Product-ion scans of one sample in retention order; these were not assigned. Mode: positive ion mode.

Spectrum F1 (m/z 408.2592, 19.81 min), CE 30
strong (>30%): 58.058 70.039 101.059 363.801

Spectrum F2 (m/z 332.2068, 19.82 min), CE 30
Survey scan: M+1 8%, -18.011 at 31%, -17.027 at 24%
strong (>30%): 59.040 70.969 88.112 164.006 206.834

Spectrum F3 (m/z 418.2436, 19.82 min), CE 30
strong (>30%): 88.112
medium (5-30%): 58.719 59.556 80.167 94.767 116.113 124.776 155.457 161.218

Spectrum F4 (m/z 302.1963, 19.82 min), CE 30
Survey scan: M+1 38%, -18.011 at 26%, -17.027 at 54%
strong (>30%): 60.167 67.108 67.494 72.768 87.654

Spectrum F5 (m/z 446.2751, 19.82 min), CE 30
strong (>30%): 88.112 102.128
medium (5-30%): 81.938 210.060

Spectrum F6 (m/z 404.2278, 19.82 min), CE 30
strong (>30%): 88.112
medium (5-30%): 64.748 99.431 228.434 230.903

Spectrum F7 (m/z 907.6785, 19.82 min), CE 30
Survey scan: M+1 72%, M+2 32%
strong (>30%): 907.685
medium (5-30%): 194.587 291.473

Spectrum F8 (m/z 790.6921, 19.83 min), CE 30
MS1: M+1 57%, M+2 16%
strong (>30%): 95.086 133.086 167.932 184.074 207.812 395.359 532.447 533.450 561.479

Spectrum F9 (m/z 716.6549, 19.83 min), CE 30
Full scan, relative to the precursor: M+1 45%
strong (>30%): 89.060 133.086 147.932 203.178 305.247

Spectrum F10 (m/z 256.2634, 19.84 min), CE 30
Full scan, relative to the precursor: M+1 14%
strong (>30%): 256.263
medium (5-30%): 100.868 156.071 194.009 208.214

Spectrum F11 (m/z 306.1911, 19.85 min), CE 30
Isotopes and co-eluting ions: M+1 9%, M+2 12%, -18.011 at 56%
strong (>30%): 55.129 68.929 72.691 115.609 151.841 299.908

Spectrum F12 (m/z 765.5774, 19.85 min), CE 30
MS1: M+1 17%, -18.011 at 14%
strong (>30%): 102.128
medium (5-30%): 103.132 195.083 593.632 707.519 739.484

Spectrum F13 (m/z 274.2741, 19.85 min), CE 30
strong (>30%): 274.273
medium (5-30%): 82.315 146.481 193.122

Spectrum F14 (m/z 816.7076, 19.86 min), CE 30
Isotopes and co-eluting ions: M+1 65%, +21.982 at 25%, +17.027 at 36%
strong (>30%): 184.073 241.172 266.228 417.942 466.340 554.430

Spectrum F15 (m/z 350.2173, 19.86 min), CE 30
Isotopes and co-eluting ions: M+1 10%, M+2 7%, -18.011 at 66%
strong (>30%): 90.435 96.701 111.084 111.885 125.451 137.319

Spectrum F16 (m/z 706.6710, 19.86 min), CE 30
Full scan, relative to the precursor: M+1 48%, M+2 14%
strong (>30%): 112.957 422.940 479.511 495.272 551.323

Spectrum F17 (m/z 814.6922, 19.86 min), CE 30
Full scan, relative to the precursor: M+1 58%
strong (>30%): 85.369 95.086 113.417 184.074 521.460

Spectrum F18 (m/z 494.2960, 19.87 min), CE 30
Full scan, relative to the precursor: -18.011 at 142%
strong (>30%): 59.060 88.112 102.128
medium (5-30%): 80.028

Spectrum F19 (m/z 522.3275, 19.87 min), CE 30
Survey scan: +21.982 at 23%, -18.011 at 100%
strong (>30%): 58.106 88.112

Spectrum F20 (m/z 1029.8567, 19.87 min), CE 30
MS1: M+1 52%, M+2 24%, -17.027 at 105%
strong (>30%): 184.074 193.213 269.931 497.473 838.422

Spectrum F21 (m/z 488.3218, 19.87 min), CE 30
strong (>30%): 88.112 102.127
medium (5-30%): 74.096 433.444

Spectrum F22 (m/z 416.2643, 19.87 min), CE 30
strong (>30%): 59.060 88.112
medium (5-30%): 269.162 271.954 287.294 368.027

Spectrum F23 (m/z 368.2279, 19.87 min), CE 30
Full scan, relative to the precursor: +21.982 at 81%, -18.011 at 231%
strong (>30%): 54.733 57.589 73.715 77.106 86.869 89.214 159.419

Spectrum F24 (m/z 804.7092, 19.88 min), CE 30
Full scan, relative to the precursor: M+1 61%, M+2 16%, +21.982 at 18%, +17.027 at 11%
strong (>30%): 93.072 148.011 166.927 184.074 302.158 488.808 689.516

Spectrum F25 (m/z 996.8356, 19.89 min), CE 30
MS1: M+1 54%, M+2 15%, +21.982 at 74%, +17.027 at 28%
strong (>30%): 310.311
medium (5-30%): 282.279 310.352 369.290 589.544

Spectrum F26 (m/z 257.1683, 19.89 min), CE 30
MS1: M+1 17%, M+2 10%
strong (>30%): 175.090 257.168
medium (5-30%): 69.938 106.933 116.003

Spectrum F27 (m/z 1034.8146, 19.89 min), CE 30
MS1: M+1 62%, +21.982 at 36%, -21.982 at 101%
strong (>30%): 120.967 131.119 226.147 238.215 310.311

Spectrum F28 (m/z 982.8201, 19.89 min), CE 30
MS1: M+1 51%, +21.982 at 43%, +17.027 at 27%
strong (>30%): 282.280 310.313
medium (5-30%): 152.002 257.894 817.612

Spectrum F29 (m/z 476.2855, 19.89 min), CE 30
strong (>30%): 88.112 102.128
medium (5-30%): 109.663 157.430 163.495 174.178 259.698

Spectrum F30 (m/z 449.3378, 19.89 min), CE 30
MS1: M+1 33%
strong (>30%): 59.060 88.112
medium (5-30%): 56.094 61.302 66.355 74.263 307.406

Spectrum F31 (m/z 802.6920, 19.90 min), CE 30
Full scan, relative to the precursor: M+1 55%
strong (>30%): 184.073 559.466 584.701

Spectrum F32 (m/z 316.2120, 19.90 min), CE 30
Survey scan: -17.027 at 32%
strong (>30%): 59.973 99.931 102.090 136.164 145.848 260.781 316.214

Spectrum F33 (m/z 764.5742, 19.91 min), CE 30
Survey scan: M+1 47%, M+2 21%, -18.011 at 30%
strong (>30%): 102.128

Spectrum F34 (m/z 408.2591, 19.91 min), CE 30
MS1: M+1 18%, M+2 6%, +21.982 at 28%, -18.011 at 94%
strong (>30%): 88.112 97.065 189.998 213.198

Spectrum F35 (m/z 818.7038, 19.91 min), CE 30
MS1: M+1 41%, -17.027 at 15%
strong (>30%): 89.467 182.669 184.075 229.572 293.335 758.228

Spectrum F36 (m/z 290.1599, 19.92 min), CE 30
strong (>30%): 66.975 169.086 187.977 205.986 257.918

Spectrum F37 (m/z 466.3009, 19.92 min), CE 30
strong (>30%): 52.260 67.572 88.112 111.478 174.494

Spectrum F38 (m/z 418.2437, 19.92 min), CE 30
strong (>30%): 59.060 74.096 88.112
medium (5-30%): 80.917

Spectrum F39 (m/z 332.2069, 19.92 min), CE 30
strong (>30%): 65.503 88.113 169.087 187.547 198.304 255.537

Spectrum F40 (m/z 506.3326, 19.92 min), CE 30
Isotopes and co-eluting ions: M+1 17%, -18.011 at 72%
strong (>30%): 88.112
medium (5-30%): 59.061 73.836 109.183 208.703 332.578

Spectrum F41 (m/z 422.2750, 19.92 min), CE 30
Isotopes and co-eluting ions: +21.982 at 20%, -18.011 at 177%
strong (>30%): 65.183 88.950 140.554 206.597 399.546

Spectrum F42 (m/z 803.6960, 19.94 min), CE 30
strong (>30%): 93.070 95.086 109.101 121.101 123.117 135.117 184.074 505.427 506.430 545.455 546.459 559.475 560.476
medium (5-30%): 111.081

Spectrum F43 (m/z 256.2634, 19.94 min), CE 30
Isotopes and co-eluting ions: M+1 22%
strong (>30%): 256.263
medium (5-30%): 56.925 92.958 133.865 146.145 194.010

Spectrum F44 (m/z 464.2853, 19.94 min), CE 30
strong (>30%): 74.096 88.112
medium (5-30%): 102.127 197.792

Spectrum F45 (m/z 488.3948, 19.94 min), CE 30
strong (>30%): 88.112
medium (5-30%): 125.080 336.398 386.911

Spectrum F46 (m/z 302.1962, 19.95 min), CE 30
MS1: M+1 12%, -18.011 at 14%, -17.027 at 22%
strong (>30%): 58.784 99.336

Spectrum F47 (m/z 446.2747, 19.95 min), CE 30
strong (>30%): 88.112
medium (5-30%): 59.061 90.104 107.992

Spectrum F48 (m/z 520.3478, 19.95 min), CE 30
strong (>30%): 88.112 102.128 228.205
medium (5-30%): 159.039 341.931

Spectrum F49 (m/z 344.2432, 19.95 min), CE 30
strong (>30%): 88.112
medium (5-30%): 55.180 101.537 142.204 143.221

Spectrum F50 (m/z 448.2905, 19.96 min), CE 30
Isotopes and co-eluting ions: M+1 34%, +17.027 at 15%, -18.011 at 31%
strong (>30%): 88.112
medium (5-30%): 102.128 123.082 360.986

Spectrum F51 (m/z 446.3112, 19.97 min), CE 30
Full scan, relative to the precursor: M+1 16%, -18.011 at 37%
strong (>30%): 88.112 102.128
medium (5-30%): 77.957 82.452 117.793

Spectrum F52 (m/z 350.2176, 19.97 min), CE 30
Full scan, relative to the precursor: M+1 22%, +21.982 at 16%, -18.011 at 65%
strong (>30%): 52.942 75.845 141.952 300.643 302.289 315.611

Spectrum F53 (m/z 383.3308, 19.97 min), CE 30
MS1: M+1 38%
strong (>30%): 383.332
medium (5-30%): 62.998 83.075 88.112

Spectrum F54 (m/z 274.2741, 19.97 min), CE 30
strong (>30%): 274.274
medium (5-30%): 55.552 66.597 127.828 221.441 228.647

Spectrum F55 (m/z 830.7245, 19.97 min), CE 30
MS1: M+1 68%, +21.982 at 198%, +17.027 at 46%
strong (>30%): 113.103 184.074 750.665 813.849

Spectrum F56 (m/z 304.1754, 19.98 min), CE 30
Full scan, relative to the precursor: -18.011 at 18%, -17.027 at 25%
strong (>30%): 56.985 77.880 196.193 221.853

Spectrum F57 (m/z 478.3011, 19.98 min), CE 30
strong (>30%): 88.112

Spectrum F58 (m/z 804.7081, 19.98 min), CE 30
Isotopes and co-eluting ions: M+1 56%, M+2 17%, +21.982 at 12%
strong (>30%): 122.996 134.092 137.889 184.074 203.139 547.456 560.481 561.484 702.510 703.497

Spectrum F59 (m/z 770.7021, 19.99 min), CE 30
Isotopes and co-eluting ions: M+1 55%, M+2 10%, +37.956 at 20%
strong (>30%): 90.070 101.218 126.748 148.625 162.884

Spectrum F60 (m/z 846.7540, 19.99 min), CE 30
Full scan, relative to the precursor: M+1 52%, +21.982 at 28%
strong (>30%): 104.230 119.558 138.617 184.075 233.199

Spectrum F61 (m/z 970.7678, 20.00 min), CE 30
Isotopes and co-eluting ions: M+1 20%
strong (>30%): 121.076 166.834 185.919 265.068 360.662 514.292 553.425 681.725 766.858 767.028 786.092 885.424 909.796 962.368

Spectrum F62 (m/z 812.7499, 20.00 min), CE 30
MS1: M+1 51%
strong (>30%): 88.112 112.133 184.075 230.064 799.241

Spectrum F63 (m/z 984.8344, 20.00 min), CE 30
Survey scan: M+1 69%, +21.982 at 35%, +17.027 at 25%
strong (>30%): 282.279 310.310 577.521

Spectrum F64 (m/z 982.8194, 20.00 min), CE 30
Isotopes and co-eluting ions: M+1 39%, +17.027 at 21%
strong (>30%): 282.280 310.312 470.007
medium (5-30%): 189.931

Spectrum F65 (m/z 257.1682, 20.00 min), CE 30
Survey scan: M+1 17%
strong (>30%): 257.168
medium (5-30%): 51.335 69.698 155.292

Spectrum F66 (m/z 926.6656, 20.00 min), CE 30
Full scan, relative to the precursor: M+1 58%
strong (>30%): 126.598 129.239 336.547 676.787

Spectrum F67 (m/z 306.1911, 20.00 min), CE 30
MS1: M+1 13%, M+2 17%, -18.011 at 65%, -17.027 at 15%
strong (>30%): 56.617 57.153 70.031 140.715 220.015 289.476

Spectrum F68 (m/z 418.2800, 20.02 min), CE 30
strong (>30%): 88.112
medium (5-30%): 90.072 102.127 149.971

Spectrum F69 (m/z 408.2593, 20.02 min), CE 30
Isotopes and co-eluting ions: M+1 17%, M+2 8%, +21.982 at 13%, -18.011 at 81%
strong (>30%): 88.112 89.891 195.122 207.946

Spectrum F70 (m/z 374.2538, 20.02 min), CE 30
strong (>30%): 88.112
medium (5-30%): 71.714 80.260 85.587 86.549 300.124 300.168 345.528

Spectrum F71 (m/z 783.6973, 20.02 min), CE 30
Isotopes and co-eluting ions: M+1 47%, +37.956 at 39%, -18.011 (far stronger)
strong (>30%): 111.647 148.469 201.566

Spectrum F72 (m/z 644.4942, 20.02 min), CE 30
strong (>30%): 89.059 133.086
medium (5-30%): 135.856 139.136 149.998 150.192 210.117 213.932 269.825 328.245 444.296 575.710

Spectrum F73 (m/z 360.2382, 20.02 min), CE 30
strong (>30%): 88.112
medium (5-30%): 61.497 86.286 101.689 115.951

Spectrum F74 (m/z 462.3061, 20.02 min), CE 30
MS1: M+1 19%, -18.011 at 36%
strong (>30%): 88.112 102.128
medium (5-30%): 54.682 113.470

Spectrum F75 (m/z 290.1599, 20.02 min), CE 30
strong (>30%): 144.015 187.978 205.988

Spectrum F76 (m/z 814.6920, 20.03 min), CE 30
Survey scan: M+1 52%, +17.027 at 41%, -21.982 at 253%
strong (>30%): 93.070 95.086 109.102 121.101 163.149 184.072 325.272 495.444 519.441 529.425 547.477 549.489 557.457 585.488

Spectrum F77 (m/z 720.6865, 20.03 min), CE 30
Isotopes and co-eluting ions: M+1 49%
strong (>30%): 77.327 81.781 402.023

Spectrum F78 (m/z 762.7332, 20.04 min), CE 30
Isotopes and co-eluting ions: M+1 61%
strong (>30%): 88.112
medium (5-30%): 116.583 122.708 165.577 446.312

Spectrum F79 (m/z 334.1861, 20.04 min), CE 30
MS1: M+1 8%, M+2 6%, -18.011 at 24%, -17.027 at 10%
strong (>30%): 64.524 72.090 97.065 103.062 145.339 274.688

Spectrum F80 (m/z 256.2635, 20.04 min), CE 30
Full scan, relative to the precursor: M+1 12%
strong (>30%): 256.264
medium (5-30%): 54.036 80.849 109.377

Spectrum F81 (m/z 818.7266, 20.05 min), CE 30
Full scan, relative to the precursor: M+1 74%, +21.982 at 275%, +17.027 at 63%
strong (>30%): 128.612 136.707 259.067

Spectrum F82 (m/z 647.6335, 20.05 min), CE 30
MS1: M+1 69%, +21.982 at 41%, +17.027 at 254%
strong (>30%): 83.085 88.113 95.085 97.101 109.101 122.998 123.117 381.158

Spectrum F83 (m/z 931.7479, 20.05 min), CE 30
strong (>30%): 99.681 111.948 184.074 206.670 348.501 524.095

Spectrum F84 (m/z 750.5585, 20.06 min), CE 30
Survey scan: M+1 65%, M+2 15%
strong (>30%): 88.112

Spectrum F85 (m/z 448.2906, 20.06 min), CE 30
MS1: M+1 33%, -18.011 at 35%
strong (>30%): 88.112
medium (5-30%): 59.060 71.559 91.523 112.665 128.788 132.744

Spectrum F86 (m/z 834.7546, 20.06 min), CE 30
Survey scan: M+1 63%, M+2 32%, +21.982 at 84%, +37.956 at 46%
strong (>30%): 88.112

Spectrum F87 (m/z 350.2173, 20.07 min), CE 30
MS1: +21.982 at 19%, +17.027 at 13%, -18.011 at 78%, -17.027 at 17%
strong (>30%): 50.078 56.243 59.849 220.393

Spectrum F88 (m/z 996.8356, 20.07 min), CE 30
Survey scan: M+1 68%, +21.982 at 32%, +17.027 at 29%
strong (>30%): 310.310
weak (<5%): 307.302

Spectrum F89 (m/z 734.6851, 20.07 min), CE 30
strong (>30%): 88.112
medium (5-30%): 78.747 86.116 114.780 572.036

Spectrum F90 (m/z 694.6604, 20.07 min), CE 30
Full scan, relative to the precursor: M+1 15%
strong (>30%): 88.112 102.127 112.944 240.276 629.535

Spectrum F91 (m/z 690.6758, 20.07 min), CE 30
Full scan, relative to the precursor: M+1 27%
strong (>30%): 76.218 107.399 184.074

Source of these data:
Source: Caenorhabditis elegans
Instrument: Thermo Orbitrap ID-X Tribrid
Method: positive mode lipidomics, C18
Time: day 1 adult
Material: whole worms (day 1 adults)
Medium: NGM plates with OP50, 51 mM NaCl
Genotype: osm-8(dr170) mutant
This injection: sample source: C.Elegans tissue
Title: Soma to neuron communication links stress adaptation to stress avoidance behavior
